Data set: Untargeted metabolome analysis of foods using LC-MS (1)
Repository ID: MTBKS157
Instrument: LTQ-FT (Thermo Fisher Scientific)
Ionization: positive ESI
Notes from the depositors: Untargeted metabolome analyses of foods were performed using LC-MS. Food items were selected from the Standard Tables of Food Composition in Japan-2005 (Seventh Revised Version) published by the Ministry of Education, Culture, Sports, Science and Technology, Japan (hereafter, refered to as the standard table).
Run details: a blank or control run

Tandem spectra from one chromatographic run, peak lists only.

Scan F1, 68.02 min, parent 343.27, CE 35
175.14; 3 / 187.21; 3 / 240.35; 2 / 253.03; 2 / 307.39; 4 / 308.40; 2 / 311.44; 3 / 325.27; 100 / 325.98; 5

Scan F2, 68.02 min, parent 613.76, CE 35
218.97; 78 / 275.08; 87 / 299.40; 35 / 322.22; 89 / 397.33; 31 / 460.89; 65 / 543.62; 46 / 567.30; 42 / 597.57; 100

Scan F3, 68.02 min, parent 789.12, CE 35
266.84; 8 / 395.33; 25 / 484.46; 17 / 504.89; 21 / 596.15; 51 / 619.06; 30 / 770.55; 100 / 771.16; 23 / 781.27; 50

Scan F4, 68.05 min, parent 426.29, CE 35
135.13; 7 / 157.25; 5 / 170.99; 13 / 199.17; 19 / 227.39; 10 / 251.16; 7 / 261.96; 9 / 282.04; 19 / 319.15; 18 / 328.34; 22 / 349.18; 8 / 355.39; 12 / 362.98; 18 / 373.27; 8 / 385.26; 32 / 387.66; 5 / 390.30; 61 / 390.91; 18 / 395.08; 18 / 408.27; 100 / 409.30; 14 / 416.78; 32

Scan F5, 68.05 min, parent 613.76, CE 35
196.78; 28 / 253.24; 14 / 379.36; 19 / 397.17; 73 / 413.56; 47 / 415.52; 18 / 426.19; 23 / 513.47; 41 / 553.35; 14 / 555.61; 69 / 564.03; 100 / 566.88; 54 / 574.42; 100 / 578.60; 49 / 592.98; 24 / 595.30; 43 / 596.39; 25 / 604.05; 60

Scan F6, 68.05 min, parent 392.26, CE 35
127.97; 7 / 145.07; 4 / 148.74; 100 / 149.92; 20 / 150.97; 51 / 152.81; 32 / 167.01; 56 / 168.01; 24 / 168.90; 6 / 207.28; 45 / 215.30; 19 / 223.27; 9 / 227.92; 6 / 230.31; 16 / 278.67; 5 / 299.31; 13 / 307.46; 9 / 314.38; 7 / 332.18; 21 / 333.59; 5 / 343.39; 26 / 356.65; 13 / 374.37; 47 / 375.30; 7 / 381.24; 6

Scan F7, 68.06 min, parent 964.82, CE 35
381.16; 16 / 574.21; 23 / 677.71; 13 / 911.56; 100 / 934.61; 38 / 941.20; 46 / 946.25; 32

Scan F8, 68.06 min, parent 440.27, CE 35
135.12; 16 / 150.98; 34 / 161.07; 10 / 231.13; 27 / 251.22; 88 / 252.14; 34 / 254.93; 23 / 264.15; 28 / 277.14; 17 / 325.59; 51 / 348.48; 28 / 351.12; 10 / 354.26; 18 / 362.99; 48 / 379.02; 13 / 383.54; 18 / 390.91; 19 / 393.11; 15 / 394.25; 10 / 399.04; 52 / 404.03; 24 / 405.32; 29 / 410.49; 36 / 411.33; 23 / 412.53; 35 / 421.93; 100 / 422.67; 17 / 423.56; 15

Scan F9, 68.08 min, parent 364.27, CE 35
119.53; 27 / 127.00; 29 / 139.22; 12 / 140.99; 11 / 147.11; 26 / 153.20; 16 / 155.02; 10 / 169.01; 15 / 172.95; 14 / 187.15; 10 / 193.43; 12 / 199.17; 8 / 219.05; 13 / 227.18; 19 / 233.39; 8 / 259.24; 12 / 277.81; 13 / 286.99; 50 / 295.25; 9 / 305.13; 9 / 307.16; 8 / 315.01; 28 / 320.40; 31 / 328.17; 34 / 329.16; 56 / 332.81; 9 / 346.21; 100 / 347.16; 25

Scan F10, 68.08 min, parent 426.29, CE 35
173.15; 56 / 189.11; 33 / 256.16; 30 / 289.15; 17 / 303.84; 12 / 309.40; 20 / 310.03; 37 / 332.11; 22 / 341.11; 53 / 352.41; 10 / 361.02; 15 / 364.25; 15 / 381.09; 17 / 408.17; 100

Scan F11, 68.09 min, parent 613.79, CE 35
343.06; 94 / 411.29; 27 / 415.11; 39 / 465.55; 51 / 467.38; 35 / 473.24; 100 / 483.26; 29 / 533.04; 59 / 534.56; 100 / 543.00; 48 / 556.24; 35 / 595.49; 37

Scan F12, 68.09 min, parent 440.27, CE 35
164.82; 9 / 187.21; 18 / 194.94; 27 / 209.09; 24 / 219.14; 45 / 229.41; 17 / 257.28; 18 / 260.71; 12 / 303.10; 55 / 313.39; 27 / 317.49; 22 / 352.21; 48 / 363.15; 35 / 378.21; 42 / 380.58; 51 / 381.18; 27 / 386.73; 100 / 404.35; 86 / 411.99; 24 / 422.40; 55 / 423.67; 29

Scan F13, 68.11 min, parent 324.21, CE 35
212.13; 4 / 268.17; 100

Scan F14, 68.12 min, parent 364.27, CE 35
287.07; 43 / 315.21; 79 / 345.65; 100

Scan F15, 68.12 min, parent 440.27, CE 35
163.35; 18 / 165.09; 68 / 217.89; 92 / 235.19; 30 / 265.16; 24 / 310.09; 61 / 321.46; 41 / 326.09; 17 / 386.90; 66 / 393.89; 67 / 405.11; 39 / 421.50; 100 / 422.63; 98

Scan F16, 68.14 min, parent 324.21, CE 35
212.14; 3 / 268.17; 100

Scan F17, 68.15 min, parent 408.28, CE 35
134.97; 28 / 154.83; 28 / 186.95; 21 / 194.31; 55 / 210.22; 47 / 215.14; 39 / 226.88; 29 / 236.20; 43 / 249.28; 41 / 251.15; 62 / 265.52; 24 / 362.91; 10 / 372.33; 38 / 373.02; 24 / 381.17; 100 / 390.53; 10 / 408.14; 61

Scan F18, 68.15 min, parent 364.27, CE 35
107.06; 38 / 163.12; 54 / 177.03; 71 / 181.32; 31 / 183.06; 71 / 187.22; 21 / 221.38; 17 / 239.30; 29 / 251.13; 37 / 252.03; 28 / 277.04; 79 / 279.36; 32 / 287.36; 100 / 328.23; 28 / 346.17; 98

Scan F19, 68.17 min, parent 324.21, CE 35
268.14; 100

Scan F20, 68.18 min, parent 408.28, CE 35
337.16; 100 / 367.24; 71 / 390.66; 39 / 408.45; 96

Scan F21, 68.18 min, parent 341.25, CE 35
172.84; 2 / 175.17; 3 / 205.27; 2 / 223.46; 2 / 243.27; 3 / 247.37; 9 / 283.52; 3 / 295.37; 4 / 299.64; 6 / 305.23; 3 / 317.62; 4 / 323.27; 100

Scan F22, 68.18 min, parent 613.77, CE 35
227.06; 27 / 305.45; 51 / 391.48; 74 / 457.63; 34 / 483.49; 20 / 535.40; 90 / 553.83; 58 / 559.32; 81 / 567.35; 77 / 575.19; 44 / 578.67; 16 / 595.32; 100 / 595.93; 60 / 597.61; 29

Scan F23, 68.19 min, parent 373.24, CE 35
145.05; 2 / 182.20; 2 / 188.32; 3 / 207.33; 3 / 216.26; 4 / 217.07; 5 / 227.08; 3 / 254.87; 2 / 265.24; 8 / 268.80; 2 / 277.25; 7 / 279.20; 11 / 281.22; 12 / 286.95; 2 / 297.82; 3 / 308.96; 7 / 313.49; 5 / 317.16; 2 / 324.23; 3 / 327.06; 9 / 332.48; 2 / 337.22; 10 / 338.37; 4 / 355.15; 100 / 356.23; 4

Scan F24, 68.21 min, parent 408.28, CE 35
138.98; 7 / 140.96; 7 / 175.05; 6 / 191.33; 14 / 197.32; 22 / 226.97; 7 / 229.25; 6 / 235.16; 7 / 243.49; 10 / 249.39; 6 / 257.16; 15 / 268.98; 10 / 283.46; 11 / 287.07; 7 / 295.52; 7 / 299.48; 13 / 311.30; 15 / 337.20; 44 / 341.21; 10 / 345.22; 9 / 351.21; 10 / 359.21; 25 / 363.09; 23 / 372.43; 13 / 373.15; 8 / 389.25; 13 / 390.33; 92 / 391.16; 100

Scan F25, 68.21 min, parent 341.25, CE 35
121.07; 2 / 168.97; 3 / 184.86; 2 / 245.30; 3 / 247.24; 3 / 295.17; 4 / 299.24; 4 / 305.31; 11 / 323.27; 100

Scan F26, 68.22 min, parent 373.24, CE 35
119.10; 2 / 133.15; 3 / 157.07; 6 / 159.26; 21 / 173.10; 8 / 177.08; 5 / 183.02; 4 / 187.27; 2 / 221.17; 7 / 267.15; 16 / 269.15; 4 / 271.19; 8 / 279.22; 14 / 288.97; 4 / 290.25; 22 / 297.11; 10 / 309.61; 5 / 313.18; 16 / 315.06; 7 / 331.41; 17 / 337.30; 9 / 355.23; 100 / 356.37; 13

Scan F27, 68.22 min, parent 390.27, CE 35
122.79; 3 / 167.31; 6 / 199.29; 6 / 203.07; 3 / 212.89; 2 / 214.48; 6 / 236.91; 6 / 238.30; 3 / 257.85; 7 / 269.51; 5 / 277.07; 4 / 287.33; 2 / 299.81; 11 / 305.36; 3 / 313.03; 2 / 314.34; 7 / 324.23; 3 / 326.52; 11 / 331.30; 3 / 337.34; 16 / 341.26; 100 / 353.17; 3 / 354.20; 7 / 355.20; 83 / 359.04; 12 / 372.36; 24 / 373.24; 44 / 381.03; 12

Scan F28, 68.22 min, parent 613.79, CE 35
195.22; 28 / 258.28; 13 / 351.23; 29 / 381.53; 29 / 382.93; 18 / 398.30; 14 / 399.19; 12 / 409.36; 32 / 410.73; 55 / 422.26; 17 / 455.52; 20 / 465.38; 37 / 471.05; 77 / 483.11; 19 / 485.24; 23 / 499.98; 66 / 513.44; 88 / 514.60; 14 / 517.16; 22 / 517.88; 64 / 520.22; 20 / 553.38; 18 / 567.51; 49 / 568.23; 20 / 577.57; 49 / 579.10; 47 / 595.40; 100 / 596.69; 65

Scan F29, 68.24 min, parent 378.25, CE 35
126.89; 15 / 133.12; 18 / 137.08; 33 / 140.76; 26 / 144.92; 26 / 146.92; 17 / 149.15; 12 / 151.03; 35 / 167.12; 14 / 172.90; 15 / 176.87; 20 / 182.92; 34 / 207.31; 12 / 241.08; 15 / 262.16; 16 / 277.16; 13 / 279.45; 21 / 289.13; 24 / 307.02; 36 / 311.31; 15 / 321.65; 14 / 327.14; 23 / 342.43; 85 / 343.23; 18 / 360.12; 83 / 361.16; 100 / 363.30; 15 / 369.23; 79

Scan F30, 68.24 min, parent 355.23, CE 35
173.12; 5 / 212.90; 5 / 243.37; 2 / 261.29; 2 / 281.18; 3 / 313.69; 22 / 319.19; 6 / 331.29; 2 / 337.26; 100

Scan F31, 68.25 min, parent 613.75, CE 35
253.18; 22 / 265.02; 27 / 272.99; 11 / 325.50; 21 / 357.31; 29 / 359.90; 19 / 415.03; 56 / 424.47; 11 / 451.40; 100 / 455.09; 26 / 484.34; 32 / 503.79; 24 / 513.22; 46 / 523.10; 19 / 551.05; 35 / 553.52; 22 / 555.23; 29 / 558.26; 44 / 566.11; 15 / 568.20; 43 / 576.81; 19 / 578.36; 11 / 591.02; 88 / 596.37; 7

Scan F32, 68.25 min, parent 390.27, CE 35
143.13; 2 / 171.10; 2 / 202.81; 7 / 248.16; 5 / 311.15; 2 / 323.34; 4 / 327.33; 3 / 341.25; 100 / 345.16; 7 / 353.86; 3 / 355.29; 56 / 357.95; 4 / 359.34; 10 / 372.16; 17 / 373.17; 37

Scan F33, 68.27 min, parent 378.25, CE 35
119.27; 13 / 122.95; 10 / 128.81; 13 / 139.18; 15 / 144.89; 35 / 147.00; 16 / 151.25; 13 / 153.03; 18 / 155.08; 51 / 164.96; 16 / 169.20; 11 / 170.84; 10 / 193.18; 25 / 199.23; 16 / 205.17; 15 / 221.11; 14 / 225.04; 10 / 241.29; 11 / 288.93; 53 / 291.30; 12 / 313.83; 20 / 329.06; 16 / 333.13; 16 / 336.95; 13 / 343.05; 83 / 359.98; 69 / 361.12; 100 / 368.70; 11

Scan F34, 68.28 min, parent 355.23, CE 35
261.37; 2 / 309.26; 3 / 310.23; 2 / 313.36; 2 / 313.97; 19 / 336.26; 4 / 337.24; 100

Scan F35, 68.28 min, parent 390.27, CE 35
149.09; 10 / 207.21; 11 / 225.13; 7 / 308.67; 10 / 327.06; 27 / 337.03; 5 / 341.34; 100 / 354.88; 67 / 355.53; 37 / 371.21; 10 / 372.88; 88

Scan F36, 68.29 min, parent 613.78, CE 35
297.05; 8 / 309.36; 36 / 356.15; 26 / 410.27; 23 / 470.23; 32 / 471.57; 10 / 568.85; 18 / 590.68; 100 / 595.41; 18 / 596.47; 23 / 613.71; 36

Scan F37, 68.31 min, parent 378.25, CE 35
115.07; 12 / 123.06; 12 / 125.08; 26 / 136.72; 17 / 141.04; 14 / 144.88; 33 / 146.98; 30 / 151.14; 61 / 155.14; 22 / 156.12; 12 / 161.19; 25 / 165.39; 16 / 171.06; 14 / 180.96; 21 / 191.30; 13 / 197.31; 66 / 198.95; 11 / 207.22; 29 / 211.10; 18 / 216.91; 12 / 221.30; 21 / 277.09; 15 / 289.03; 100 / 295.35; 13 / 343.00; 55 / 347.10; 12 / 360.32; 68 / 368.64; 15

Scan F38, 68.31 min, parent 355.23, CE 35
108.86; 2 / 174.85; 3 / 198.85; 3 / 239.21; 2 / 262.22; 2 / 267.05; 6 / 282.31; 3 / 295.32; 7 / 297.25; 6 / 313.78; 29 / 319.20; 4 / 331.50; 7 / 336.57; 6 / 337.23; 100

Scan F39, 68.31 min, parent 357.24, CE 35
213.15; 2 / 263.25; 3 / 315.76; 2 / 321.39; 8 / 338.71; 9 / 339.39; 100

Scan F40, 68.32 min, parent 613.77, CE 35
237.28; 9 / 279.24; 8 / 311.36; 23 / 354.86; 18 / 372.46; 13 / 403.34; 14 / 415.06; 4 / 458.65; 20 / 525.31; 6 / 542.71; 11 / 553.85; 25 / 567.06; 19 / 567.77; 9 / 569.88; 16 / 575.09; 6 / 577.43; 20 / 578.91; 26 / 595.34; 100 / 596.47; 35 / 598.70; 27

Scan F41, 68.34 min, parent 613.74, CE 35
266.06; 21 / 397.10; 36 / 413.29; 85 / 595.71; 100

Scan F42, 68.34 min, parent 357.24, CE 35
110.97; 8 / 177.11; 5 / 199.06; 4 / 205.43; 3 / 245.08; 3 / 259.02; 6 / 290.03; 3 / 311.48; 3 / 320.86; 7 / 326.12; 3 / 339.29; 100

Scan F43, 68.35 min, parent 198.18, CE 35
66.91; 10 / 68.71; 13 / 72.04; 15 / 80.74; 9 / 83.02; 61 / 84.61; 8 / 92.91; 20 / 94.85; 13 / 96.95; 100 / 100.05; 29 / 106.98; 54 / 109.07; 23 / 110.29; 8 / 111.02; 44 / 114.16; 22 / 119.86; 9 / 120.92; 62 / 123.09; 15 / 124.38; 16 / 124.98; 12 / 134.99; 10 / 139.04; 7 / 151.95; 9 / 156.03; 22 / 163.06; 14 / 176.99; 26 / 180.22; 24 / 198.24; 12

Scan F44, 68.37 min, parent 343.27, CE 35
121.01; 2 / 269.20; 3 / 307.31; 3 / 308.12; 3 / 316.21; 3 / 325.28; 100

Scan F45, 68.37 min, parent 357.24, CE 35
231.08; 2 / 245.31; 4 / 263.09; 2 / 285.40; 2 / 286.02; 2 / 321.41; 4 / 339.33; 100

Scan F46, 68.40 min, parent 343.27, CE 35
281.30; 3 / 297.18; 2 / 325.24; 100

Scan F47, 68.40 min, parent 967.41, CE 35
456.71; 100 / 732.48; 38 / 917.35; 83 / 930.90; 88

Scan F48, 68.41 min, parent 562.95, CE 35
219.02; 13 / 234.01; 14 / 279.16; 14 / 310.95; 74 / 325.30; 40 / 330.22; 13 / 339.23; 46 / 341.25; 51 / 342.26; 18 / 391.71; 46 / 399.44; 18 / 408.16; 16 / 415.14; 66 / 418.71; 19 / 427.15; 26 / 432.22; 51 / 445.25; 15 / 447.29; 28 / 457.63; 100 / 472.30; 46 / 479.64; 75 / 491.60; 39 / 502.65; 22 / 517.14; 26 / 530.58; 34 / 545.23; 88 / 550.91; 75 / 558.16; 14

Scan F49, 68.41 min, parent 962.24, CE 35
723.97; 67 / 862.08; 100

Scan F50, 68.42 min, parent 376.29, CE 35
163.33; 22 / 167.03; 45 / 169.04; 15 / 188.00; 10 / 196.18; 21 / 197.27; 12 / 206.76; 11 / 222.13; 14 / 223.04; 14 / 228.22; 16 / 239.39; 22 / 241.11; 13 / 242.99; 42 / 259.10; 16 / 264.67; 22 / 266.99; 23 / 276.15; 8 / 281.09; 26 / 284.67; 10 / 293.02; 12 / 305.27; 39 / 319.33; 15 / 324.40; 32 / 327.16; 43 / 341.32; 100 / 344.80; 28 / 358.43; 73 / 359.32; 41

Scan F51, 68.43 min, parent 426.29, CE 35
120.25; 57 / 133.29; 52 / 145.08; 35 / 169.43; 14 / 199.08; 7 / 203.17; 24 / 207.94; 22 / 210.40; 12 / 241.58; 11 / 243.18; 11 / 281.35; 9 / 290.45; 37 / 307.19; 17 / 322.26; 14 / 327.30; 20 / 332.34; 11 / 341.15; 14 / 345.14; 12 / 385.24; 17 / 391.19; 100 / 408.41; 29
